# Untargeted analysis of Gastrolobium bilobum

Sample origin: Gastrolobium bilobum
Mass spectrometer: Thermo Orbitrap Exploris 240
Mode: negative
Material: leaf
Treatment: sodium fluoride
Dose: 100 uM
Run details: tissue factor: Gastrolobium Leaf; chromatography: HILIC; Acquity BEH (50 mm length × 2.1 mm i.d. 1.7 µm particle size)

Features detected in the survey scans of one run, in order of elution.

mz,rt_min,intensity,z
204.085,0.98,7.1e4,-
183.986,0.98,6.9e4,-
56.749,0.98,6.4e4,-
183.992,0.98,6.1e4,-
318.029,0.99,1.5e5,-
219.107,0.99,2.7e5,-
387.076,0.99,8.5e4,-
286.091,0.99,1.3e5,-
227.060,0.99,1.2e5,-
366.076,0.99,9.9e4,-
238.009,0.99,9.5e4,-
160.062,0.99,8.0e4,-
411.134,1.00,5.9e5,-
303.081,1.00,1.2e5,-
63.504,1.00,1.0e5,-
334.078,1.00,8.5e4,-
427.077,1.00,5.9e4,-
93.021,1.00,1.9e5,-
352.089,1.00,1.3e5,-
231.939,1.00,1.1e5,-
517.212,1.00,6.7e4,-
414.102,1.00,1.3e5,-
172.999,1.00,1.1e5,-
227.015,1.00,1.1e5,-
156.975,1.00,8.7e4,-
393.123,1.00,2.9e5,-
234.832,1.00,9.2e4,-
93.008,1.01,5.3e5,-
412.136,1.01,1.6e5,-
197.007,1.01,1.2e5,-
383.080,1.01,1.1e5,-
477.104,1.01,1.0e5,-
405.006,1.01,1.2e5,-
242.000,1.01,8.2e4,-
173.046,1.01,1.5e5,-
280.031,1.01,1.2e5,-
113.990,1.01,9.9e4,-
307.017,1.02,2.9e5,-
63.504,1.02,9.8e4,-
256.971,1.02,3.7e5,-
